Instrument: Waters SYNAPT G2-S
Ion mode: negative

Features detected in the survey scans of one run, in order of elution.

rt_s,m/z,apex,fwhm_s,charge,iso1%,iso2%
346,547.017,5.8e2,58,1,33,-
346,193.036,5.3e2,11,-,-,-
346,352.021,5.3e2,14,-,-,-
346,827.175,4.0e2,7,-,-,-
346,372.149,2.5e2,7,-,-,-
347,363.165,2.1e3,4,-,-,-
347,257.081,1.7e3,4,-,-,-
347,301.147,7.3e2,4,-,-,-
347,215.001,5.3e2,16,-,-,-
347,291.091,3.3e2,26,-,-,-
347,435.128,2.7e2,7,-,-,-
348,271.155,1.6e3,10,1,19,-
348,267.134,8.5e2,6,-,-,-
348,423.165,8.0e2,4,-,-,-
348,255.160,7.4e2,5,-,-,-
348,543.039,5.3e2,9,-,-,-
348,361.187,4.4e2,6,-,-,-
348,266.139,3.6e2,12,-,-,-
348,287.054,3.3e2,15,-,-,-
348,226.056,2.2e2,5,-,-,-
349,391.197,3.4e3,6,-,-,-
349,432.224,2.5e3,6,1,18,-
349,527.047,1.2e3,23,-,-,-
349,238.108,9.9e2,4,-,-,-
349,429.175,5.8e2,8,-,-,-
349,511.055,3.2e2,15,-,-,-
349,479.121,2.3e2,7,-,-,-
350,497.076,1.3e3,14,-,-,-
350,401.145,8.9e2,8,-,-,-
350,357.006,4.9e2,13,-,-,-
350,218.978,3.0e2,10,-,-,-
350,235.100,2.1e2,7,-,-,-
351,245.139,3.2e3,5,-,-,-
351,275.092,3.0e3,6,-,-,-
351,358.132,2.8e3,8,1,38,-
351,491.119,1.9e3,3,-,-,-
351,268.037,1.7e3,12,-,-,-
351,287.150,1.6e3,3,-,-,-
351,525.154,1.2e3,9,1,24,-
351,157.123,9.5e2,5,-,-,-
351,559.112,4.2e2,23,-,-,-
351,265.144,4.2e2,14,-,-,-
351,281.099,4.0e2,7,-,-,-
351,321.044,3.4e2,16,-,-,-
351,350.008,2.8e2,7,-,-,-
351,376.143,2.5e2,6,-,-,-
352,725.350,1.5e3,6,1,39,-
352,477.141,1.4e3,5,-,-,-
352,303.145,1.2e3,4,-,-,-
352,621.110,8.9e2,12,1,29,-
352,486.180,8.1e2,13,-,-,-
352,563.271,8.0e2,7,-,-,-
352,427.197,6.0e2,6,-,-,-
352,162.023,5.6e2,9,-,-,-
352,413.217,5.6e2,5,-,-,-
352,801.336,5.0e2,5,-,-,-
352,269.081,3.8e2,6,-,-,-
352,325.093,3.5e2,15,-,-,-
352,359.021,3.2e2,12,-,-,-
353,503.083,3.2e3,5,-,-,-
353,211.043,3.0e3,11,1,17,-
353,383.044,2.1e3,9,-,-,-
353,403.196,1.2e3,7,-,-,-
353,333.155,7.6e2,6,-,-,-
353,287.106,7.0e2,13,-,-,-
353,381.157,5.3e2,6,-,-,-
353,365.014,4.7e2,17,-,-,-
353,348.147,4.7e2,7,-,-,-
353,637.143,4.5e2,10,-,-,-
353,213.113,4.3e2,9,-,-,-
353,655.308,4.0e2,6,-,-,-
353,417.117,3.7e2,10,-,-,-
353,741.327,3.5e2,6,-,-,-
353,357.155,3.3e2,10,-,-,-
353,153.092,2.8e2,7,-,-,-
353,173.996,2.4e2,9,-,-,-
354,445.208,3.3e3,5,1,22,-
354,284.150,2.9e3,5,-,-,-
354,445.244,2.4e3,6,-,-,-
354,427.161,2.3e3,3,-,-,-
354,449.109,1.4e3,5,-,-,-
354,318.138,1.1e3,6,-,-,-
354,389.181,7.9e2,9,-,-,-
354,363.202,7.5e2,9,-,-,-
354,392.171,5.5e2,5,-,-,-
354,232.994,5.4e2,12,-,-,-
354,397.147,4.8e2,13,-,-,-
354,339.036,4.4e2,9,-,-,-
354,295.154,4.0e2,23,-,-,-
354,163.039,3.0e2,12,-,-,-
354,409.148,2.6e2,9,-,-,-
355,320.150,3.5e3,3,-,-,-
355,473.108,3.2e3,3,-,-,-
355,387.165,2.3e3,4,-,-,-
355,373.186,1.4e3,5,-,-,-
355,463.165,1.2e3,9,-,-,-
355,281.103,1.2e3,4,-,-,-
355,417.213,1.0e3,9,-,-,-
355,345.155,8.3e2,4,-,-,-
355,397.060,5.7e2,10,-,-,-
355,385.150,5.5e2,13,-,-,-
355,225.112,5.1e2,4,-,-,-
355,411.167,3.7e2,6,-,-,-
355,461.237,2.9e2,18,-,-,-
355,519.057,2.6e2,11,-,-,-
355,273.044,2.4e2,10,-,-,-
355,371.113,2.3e2,6,-,-,-
356,198.113,3.3e3,8,-,-,-
356,303.218,2.9e3,5,-,-,-
356,257.081,2.7e3,5,-,-,-
356,441.181,2.3e3,4,-,-,-
356,429.213,1.9e3,6,1,29,-
356,239.069,1.7e3,4,-,-,-
356,175.024,1.6e3,5,-,-,-
356,447.197,1.2e3,7,1,21,-
356,240.124,1.2e3,5,-,-,-
356,362.163,9.4e2,14,-,-,-
356,577.121,7.8e2,12,-,-,-
356,291.087,7.1e2,12,-,-,-
356,453.175,6.6e2,8,-,-,-
356,288.127,6.4e2,15,-,-,-
356,425.181,6.3e2,10,-,-,-
356,301.038,5.6e2,12,-,-,-
356,261.007,4.0e2,11,-,-,-
356,379.033,3.9e2,14,-,-,-
356,1105.532,3.8e2,4,-,-,-
356,456.145,3.1e2,8,-,-,-
358,267.123,3.0e3,4,-,-,-
358,155.107,2.4e3,5,-,-,-
358,299.056,2.3e3,6,-,-,-
358,677.304,1.5e3,5,2,62,-
358,797.155,1.3e3,5,-,-,-
358,183.102,1.3e3,5,-,-,-
358,285.039,1.2e3,10,1,32,-
358,508.223,1.2e3,4,-,-,-
358,589.112,1.1e3,4,-,-,-
358,359.171,9.6e2,7,-,-,-
358,359.134,8.9e2,4,-,-,-
358,425.215,7.3e2,9,-,-,-
358,397.185,6.8e2,14,-,-,-
358,582.277,5.7e2,8,-,-,-
358,232.977,5.6e2,12,-,-,-
358,654.299,5.3e2,8,2,130,-
358,315.181,4.0e2,11,-,-,-
358,447.093,3.2e2,10,-,-,-
358,525.235,2.6e2,9,-,-,-
358,528.052,2.5e2,23,-,-,-
358,330.137,2.5e2,7,-,-,-
359,455.189,1.2e3,6,-,-,-
359,371.133,1.2e3,10,-,-,-
359,413.181,1.1e3,7,-,-,-
359,401.182,1.1e3,5,-,-,-
359,403.160,9.0e2,3,-,-,-
359,313.165,8.8e2,6,-,-,-
359,245.139,8.2e2,7,-,-,-
359,535.050,7.1e2,6,-,-,-
359,227.129,6.4e2,11,-,-,-
359,229.144,5.6e2,10,-,-,-
359,405.073,5.6e2,9,-,-,-
359,332.154,5.1e2,8,-,-,-
359,569.096,4.4e2,7,-,-,-
359,443.227,3.1e2,20,-,-,-
359,563.017,2.9e2,11,-,-,-
359,214.966,2.5e2,12,-,-,-
359,405.213,2.3e2,9,-,-,-
359,257.046,2.1e2,5,-,-,-
360,513.071,3.8e3,13,1,32,-
360,364.997,2.0e3,11,1,20,-
360,404.174,1.5e3,9,1,23,-
360,285.170,1.4e3,5,-,-,-
360,229.017,1.0e3,11,-,-,-
360,269.139,8.7e2,14,-,-,-
360,495.223,8.7e2,6,-,-,-
360,267.160,8.2e2,5,-,-,-
360,529.066,7.7e2,15,-,-,-
360,409.185,5.9e2,9,-,-,-
360,379.176,4.6e2,8,-,-,-
360,461.110,4.5e2,5,-,-,-
360,297.170,4.3e2,26,-,-,-
360,527.031,4.2e2,17,-,-,-
360,221.116,3.3e2,4,-,-,-
360,353.032,2.4e2,7,-,-,-
361,541.029,2.1e3,14,1,33,-
361,200.129,1.7e3,8,-,-,-
361,199.007,1.4e3,10,-,-,-
361,445.246,1.3e3,6,-,-,-
361,284.150,1.2e3,4,-,-,-
361,268.155,1.1e3,12,-,-,-
361,230.139,1.0e3,5,-,-,-
361,199.097,7.8e2,8,-,-,-
361,407.172,7.5e2,10,-,-,-
361,217.018,7.0e2,7,-,-,-
361,607.130,6.5e2,9,-,-,-
361,798.161,6.5e2,9,-,-,-
361,343.213,6.4e2,9,-,-,-
361,197.154,5.6e2,4,-,-,-
361,285.134,3.0e2,12,-,-,-
361,130.966,2.4e2,4,-,-,-
361,149.060,2.3e2,7,-,-,-
362,269.045,2.7e3,12,-,-,-
